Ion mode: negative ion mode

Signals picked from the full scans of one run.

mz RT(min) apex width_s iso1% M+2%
784.142 4.14 1.8e1 4 - -
975.360 4.14 1.7e1 4 - -
205.056 4.14 8.1e0 10 - -
268.095 4.15 2.0e1 3 - -
576.131 4.15 1.2e1 3 - -
162.893 4.15 1.1e1 4 - -
134.995 4.15 9.1e0 5 - -
1359.355 4.16 5.2e1 4 80 -
657.166 4.16 4.2e1 4 - -
650.125 4.16 1.7e1 5 - -
675.630 4.16 1.5e1 3 - -
674.607 4.16 1.4e1 4 - -
989.236 4.16 8.1e0 5 - -
552.180 4.17 1.9e1 7 - -
162.985 4.18 1.2e1 3 - -
172.100 4.19 6.0e1 3 - -
370.083 4.19 5.1e1 4 18 -
447.054 4.19 2.0e1 3 - -
223.064 4.19 1.8e1 7 - -
351.154 4.20 2.6e1 2 - -
729.240 4.20 1.9e1 3 - -
551.177 4.22 5.1e1 6 - -
552.173 4.22 2.1e1 5 - -
739.194 4.23 1.6e1 4 - -
181.019 4.23 1.0e1 3 - -
137.011 4.24 4.7e1 15 - -
901.260 4.24 1.5e1 4 - -
206.979 4.24 1.5e1 3 - -
134.989 4.24 1.4e1 11 - -
777.256 4.25 4.4e1 10 - -
662.223 4.25 3.3e1 4 - -
591.261 4.25 3.1e1 4 - -
771.229 4.25 1.3e1 4 - -
518.170 4.25 2.1e1 5 - -
115.924 4.25 9.1e0 9 - -
646.068 4.26 6.6e1 3 - -
747.255 4.26 1.9e1 5 - -
975.345 4.26 1.0e1 5 - -
195.072 4.26 8.0e0 4 - -
596.849 4.26 7.7e0 3 - -
116.930 4.27 5.5e1 19 - -
389.131 4.27 2.2e1 8 - -
1075.393 4.27 1.9e1 6 79 -
778.266 4.27 1.8e1 4 - -
693.075 4.28 6.2e1 6 - -
968.199 4.28 5.2e1 2 68 -
917.300 4.28 1.4e1 3 - -
335.048 4.29 7.5e1 4 - -
697.164 4.29 7.2e1 3 - -
421.051 4.29 6.5e1 5 - -
101.027 4.29 6.2e1 3 - -
161.045 4.29 4.4e1 4 - -
611.152 4.29 2.0e1 3 - -
103.922 4.29 1.3e1 10 - -
117.931 4.29 1.1e1 3 - -
479.970 4.30 2.0e1 3 - -
481.049 4.30 9.1e0 4 - -
939.258 4.30 8.9e0 4 - -
785.216 4.30 7.1e1 2 52 -
113.027 4.30 2.5e1 4 - -
786.253 4.31 1.6e1 5 - -
657.165 4.32 3.1e1 3 - -
162.985 4.33 9.1e0 3 - -
267.090 4.34 5.3e1 4 - -
535.185 4.34 2.2e1 5 - -
680.103 4.34 1.6e1 4 - -
186.114 4.35 2.1e1 3 - -
566.097 4.35 1.4e1 2 - -
901.265 4.36 4.9e1 3 - -
436.015 4.36 1.5e1 3 - -
100.936 4.36 7.8e0 4 - -
441.286 4.36 5.1e1 4 - -
756.221 4.36 2.3e1 4 - -
183.017 4.36 1.9e1 3 - -
591.174 4.37 6.7e1 3 - -
852.144 4.37 5.3e1 4 - -
825.243 4.38 3.0e1 7 32 -
611.203 4.38 1.8e1 5 - -
431.193 4.39 5.3e1 4 - -
431.103 4.39 2.8e1 5 - -
134.990 4.39 1.4e1 7 - -
582.194 4.39 9.1e0 5 - -
485.116 4.40 2.1e1 3 - -
115.925 4.41 1.2e1 4 - -
190.928 4.41 9.8e0 9 - -
609.082 4.41 7.7e0 3 - -
697.196 4.41 7.3e1 4 - -
402.095 4.41 6.6e1 4 - -
450.157 4.41 9.1e0 4 - -
145.929 4.42 1.1e1 5 - -
218.868 4.42 8.1e0 6 - -
477.037 4.42 8.1e0 4 - -
510.193 4.43 4.9e1 2 - -
145.936 4.44 1.2e1 8 - -
740.220 4.45 2.7e1 4 - -
403.103 4.45 1.5e1 5 - -
178.981 4.46 1.1e1 11 - -
100.939 4.46 9.1e0 3 - -
513.204 4.47 1.3e1 4 - -
894.255 4.47 9.1e0 5 - -
897.278 4.47 7.2e0 3 - -
206.973 4.48 2.6e1 3 - -
613.233 4.48 9.1e0 3 - -
193.058 4.49 1.3e1 5 - -
103.919 4.49 1.2e1 9 - -
578.992 4.52 6.4e1 5 - -
332.016 4.52 5.0e1 4 - -
224.006 4.52 2.1e1 4 - -
1016.071 4.52 1.4e1 4 - -
184.871 4.52 1.2e1 4 - -
462.036 4.52 8.1e0 3 - -
100.935 4.52 7.1e0 6 - -
525.052 4.53 6.9e1 5 - -
979.115 4.53 6.4e1 4 - -
445.039 4.53 5.0e1 3 - -
283.998 4.53 4.8e1 5 - -
519.044 4.53 4.5e1 3 - -
478.272 4.53 4.2e1 3 - -
152.897 4.53 3.4e1 3 - -
226.878 4.53 2.4e1 5 - -
283.005 4.53 2.4e1 4 - -
285.000 4.53 2.4e1 4 - -
580.985 4.53 1.4e1 5 - -
1011.047 4.54 7.4e1 3 - -
154.055 4.54 3.6e1 2 - -
383.054 4.54 3.3e1 4 - -
549.009 4.54 2.5e1 4 - -
117.931 4.54 1.1e1 5 - -
510.048 4.55 5.8e1 5 - -
466.071 4.55 4.1e1 4 - -
960.380 4.55 7.1e0 4 - -
507.049 4.56 1.5e1 3 - -
501.153 4.57 2.8e1 5 - -
486.127 4.57 2.3e1 3 - -
825.296 4.57 2.1e1 3 - -
777.267 4.59 2.1e1 4 - -
755.230 4.59 2.0e1 5 - -
779.008 4.59 7.1e0 5 - -
640.154 4.61 6.2e1 3 - -
116.931 4.61 5.2e1 22 - -
711.141 4.61 1.3e1 3 - -
645.145 4.62 4.1e1 3 - -
722.081 4.62 2.6e1 4 - -
675.110 4.63 6.8e1 3 - -
173.878 4.63 1.1e1 6 - -
957.364 4.63 8.1e0 5 - -
795.247 4.63 5.4e1 4 - -
102.953 4.63 1.6e1 3 - -
778.281 4.63 9.9e0 5 - -
745.273 4.64 1.2e1 4 - -
907.327 4.65 4.4e1 5 - -
492.093 4.67 1.0e1 5 - -
103.919 4.67 9.1e0 7 - -
618.109 4.68 5.5e1 3 54 -
753.225 4.68 3.3e1 5 - -
923.341 4.68 1.0e1 3 - -
620.120 4.69 6.2e1 4 - -
474.148 4.70 1.7e1 4 - -
633.241 4.70 1.5e1 2 - -
510.198 4.71 2.8e1 5 - -
797.305 4.71 2.0e1 7 - -
779.278 4.71 1.2e1 5 - -
834.189 4.71 1.0e1 4 - -
667.181 4.73 3.3e1 5 - -
783.314 4.73 2.2e1 3 - -
183.016 4.73 2.0e1 7 - -
100.933 4.74 7.1e0 4 - -
555.222 4.75 3.0e1 6 - -
236.101 4.75 1.1e1 2 - -
397.157 4.76 3.2e1 2 - -
480.071 4.76 1.4e1 5 - -
162.986 4.76 1.1e1 4 - -
101.947 4.76 9.1e0 3 - -
235.099 4.77 3.6e1 5 - -
102.950 4.78 2.1e1 11 - -
585.199 4.78 2.0e1 3 - -
353.107 4.79 6.1e1 4 - -
856.313 4.79 1.8e1 3 - -
777.265 4.79 8.1e0 4 - -
534.173 4.79 4.8e1 4 - -
535.172 4.79 3.1e1 3 - -
632.078 4.79 2.9e1 3 - -
517.068 4.80 7.0e1 3 - -
179.058 4.80 3.9e1 4 - -
371.119 4.80 3.7e1 3 - -
855.320 4.80 2.4e1 4 - -
505.130 4.81 6.7e1 3 - -
341.104 4.81 6.5e1 4 - -
558.068 4.81 2.6e1 5 - -
195.070 4.81 2.0e1 3 - -
605.058 4.81 1.9e1 4 - -
485.041 4.81 1.3e1 3 - -
616.992 4.81 9.1e0 4 - -
701.204 4.83 2.5e1 5 - -
103.923 4.83 1.2e1 8 - -
702.098 4.85 1.9e1 3 - -
206.976 4.85 1.1e1 4 - -
1376.352 4.85 1.0e1 4 - -
965.333 4.85 6.6e1 3 - -
261.135 4.85 2.3e1 2 - -
913.361 4.87 2.1e1 5 - -
193.053 4.88 5.1e1 5 - -
831.990 4.89 3.9e1 5 - -
465.940 4.89 3.1e1 5 - -
748.063 4.90 6.9e1 4 - -
739.068 4.90 5.6e1 3 69 -
741.082 4.90 4.5e1 4 - -
1129.058 4.90 3.8e1 4 - -
115.922 4.90 2.1e1 13 - -
180.078 4.90 7.4e1 4 - -
395.012 4.90 7.1e1 10 - -
1806.198 4.90 4.6e1 4 92 -
780.040 4.90 4.2e1 5 - -
207.030 4.90 3.7e1 6 - -
1147.404 4.90 2.7e1 3 - -
1436.186 4.90 2.5e1 3 - -
1097.094 4.90 2.1e1 4 - -
1111.111 4.90 2.0e1 4 - -
920.112 4.90 1.5e1 4 - -
163.043 4.91 6.7e1 4 - -
747.044 4.91 5.0e1 6 - -
423.003 4.91 3.9e1 5 - -
742.067 4.91 3.4e1 4 - -
151.041 4.91 3.1e1 4 - -
765.070 4.91 2.9e1 4 - -
772.065 4.91 2.0e1 4 - -
1143.046 4.91 1.6e1 5 - -
178.068 4.92 7.4e1 4 - -
748.052 4.92 6.9e1 3 - -
823.301 4.92 6.1e1 5 - -
1041.185 4.92 5.7e1 4 - -
743.113 4.92 4.8e1 3 - -
719.236 4.92 4.3e1 2 - -
1094.120 4.92 4.2e1 4 - -
750.074 4.92 3.3e1 5 - -
777.044 4.92 3.3e1 5 - -
203.073 4.92 2.7e1 3 - -
770.042 4.92 2.6e1 4 - -
746.055 4.92 1.9e1 5 - -
672.229 4.92 1.8e1 3 - -
121.035 4.92 1.5e1 5 - -
829.027 4.92 1.0e1 5 - -
455.035 4.93 6.4e1 7 - -
699.120 4.93 4.4e1 9 - -
723.138 4.93 2.8e1 5 - -
479.123 4.93 2.0e1 6 - -
478.090 4.93 1.4e1 6 - -
116.930 4.94 6.7e1 40 - -
768.042 4.94 6.0e1 6 - -
356.102 4.94 2.5e1 5 - -
489.955 4.94 2.3e1 5 - -
465.001 4.94 2.1e1 4 - -
463.121 4.94 1.9e1 3 - -
463.941 4.95 4.1e1 7 - -
579.139 4.95 2.5e1 4 - -
509.922 4.95 2.0e1 4 - -
307.170 4.96 5.6e1 4 - -
394.007 4.96 3.0e1 4 - -
191.071 4.96 1.2e1 6 - -
477.059 4.97 2.5e1 3 - -
830.986 4.97 2.1e1 4 - -
102.954 4.97 1.2e1 4 - -
1131.098 4.97 1.2e1 5 - -
208.042 4.98 6.8e1 4 - -
392.993 4.98 4.9e1 4 - -
349.010 4.98 3.2e1 5 34 -
438.000 4.98 1.8e1 4 - -
524.996 4.98 1.6e1 5 - -
433.113 4.98 1.4e1 4 - -
379.037 4.98 1.2e1 3 - -
526.004 4.99 6.9e1 3 32 -
1125.048 4.99 4.8e1 3 - -
695.144 4.99 4.8e1 3 - -
785.985 4.99 4.0e1 4 72 82
1096.099 4.99 3.2e1 3 - -
716.027 4.99 3.0e1 6 - -
420.991 5.00 7.6e1 4 - -
187.945 5.00 5.8e1 3 24 -
729.065 5.00 4.0e1 4 - -
143.953 5.00 3.8e1 5 - -
402.125 5.00 2.6e1 4 - -
134.020 5.01 3.7e1 4 - -
579.126 5.01 1.3e1 5 - -
135.021 5.01 1.0e1 3 - -
710.130 5.01 1.4e1 5 - -
494.083 5.04 5.3e1 6 - -
753.214 5.06 4.5e1 4 - -
445.119 5.07 2.6e1 3 - -
845.241 5.07 1.8e1 6 71 -
151.039 5.07 1.4e1 3 - -
952.296 5.07 9.1e0 5 - -
618.108 5.07 3.4e1 3 - -
358.147 5.07 3.0e1 6 - -
102.954 5.07 2.4e1 2 - -
717.278 5.07 8.1e0 5 - -
178.068 5.08 1.1e1 2 - -
389.127 5.09 4.5e1 4 - -
797.266 5.10 8.0e0 5 - -
119.054 5.12 4.8e1 5 - -
517.137 5.12 2.5e1 4 - -
163.043 5.12 2.5e1 5 - -
189.016 5.12 1.5e1 4 - -
427.106 5.13 3.9e1 5 - -
103.922 5.13 1.1e1 7 - -
808.292 5.13 9.1e0 4 - -
657.113 5.14 3.8e1 4 - -
656.097 5.15 4.1e1 4 - -
183.020 5.15 1.6e1 9 - -
492.099 5.15 1.3e1 5 - -
208.043 5.15 1.1e1 4 - -
779.297 5.16 1.4e1 5 - -
162.984 5.16 1.4e1 4 - -
118.994 5.16 1.0e1 4 - -
100.934 5.16 7.1e0 4 - -
178.982 5.17 1.2e1 3 - -
617.256 5.17 1.0e1 8 - -
164.047 5.18 1.3e1 5 - -
434.058 5.18 5.3e1 4 - -
349.061 5.18 1.8e1 2 - -
537.335 5.18 1.6e1 5 - -
235.101 5.19 2.9e1 3 - -
841.292 5.19 1.3e1 6 - -
439.165 5.20 2.7e1 4 - -
249.142 5.20 2.6e1 4 - -
533.163 5.20 2.3e1 5 - -
223.063 5.21 3.9e1 3 - -
101.027 5.21 1.3e1 3 - -
218.874 5.21 8.9e0 5 - -
206.972 5.22 1.7e1 4 - -
103.920 5.22 1.3e1 5 - -
795.264 5.22 8.1e0 3 - -
183.016 5.23 1.7e1 5 - -
825.331 5.23 1.6e1 5 - -
683.373 5.23 9.1e0 5 - -
922.317 5.25 8.1e0 3 - -
121.030 5.26 5.7e1 4 - -
500.165 5.27 5.1e1 3 - -
381.966 5.27 1.6e1 4 - -
775.248 5.28 5.4e1 4 - -
537.324 5.28 1.6e1 4 - -
824.306 5.29 1.4e1 4 - -
460.096 5.29 1.6e1 5 - -
843.124 5.29 1.6e1 5 - -
577.010 5.30 4.5e1 4 - -
518.012 5.30 2.5e1 4 - -
745.301 5.31 6.9e1 4 - -
746.314 5.31 2.7e1 3 - -
577.004 5.32 5.4e1 4 - -
414.089 5.32 2.5e1 5 - -
805.239 5.32 1.5e1 3 - -
808.302 5.32 1.1e1 4 - -
145.934 5.32 1.1e1 5 - -
731.224 5.32 1.1e1 3 - -
117.929 5.32 8.1e0 6 - -
781.296 5.33 6.9e1 4 - -
134.989 5.33 1.0e1 7 - -
173.871 5.34 1.2e1 6 - -
521.048 5.34 8.1e0 3 - -
235.100 5.34 6.2e1 3 - -
439.161 5.34 6.1e1 4 - -
759.252 5.34 5.5e1 7 - -
875.268 5.35 3.7e1 5 - -
793.299 5.35 1.7e1 6 - -
777.348 5.36 3.6e1 5 - -
468.038 5.36 2.5e1 3 - -
558.222 5.36 1.3e1 4 - -
146.943 5.36 1.3e1 5 - -
819.287 5.36 8.1e0 4 - -
757.232 5.37 3.4e1 6 - -
853.299 5.38 1.1e1 4 - -
615.217 5.38 9.7e0 7 - -
183.019 5.39 1.8e1 3 - -
677.134 5.40 6.0e1 7 - -
179.111 5.42 2.6e1 6 - -
117.928 5.43 1.5e1 2 - -
385.123 5.44 7.4e1 3 - -
737.100 5.44 5.6e1 4 - -
692.095 5.44 5.4e1 3 - -
247.065 5.44 4.5e1 4 - -
679.144 5.44 1.9e1 8 - -
709.110 5.45 2.3e1 5 - -
367.101 5.45 2.0e1 5 - -
689.097 5.45 1.8e1 3 - -
838.066 5.45 1.1e1 3 - -
693.096 5.45 4.1e1 5 - -
808.054 5.45 1.6e1 4 - -
575.147 5.45 1.1e1 5 - -
145.933 5.46 1.3e1 2 - -
623.150 5.47 1.7e1 7 - -
761.253 5.47 1.3e1 4 - -
103.925 5.47 1.2e1 6 - -
660.278 5.48 2.7e1 3 - -
875.268 5.48 2.1e1 4 - -
173.877 5.48 1.1e1 6 - -
788.225 5.48 7.1e0 6 - -
681.368 5.49 7.5e1 6 - -
876.256 5.50 8.1e0 5 - -
607.130 5.52 2.6e1 5 - -
133.017 5.52 9.1e0 5 - -
771.259 5.52 8.1e0 5 - -
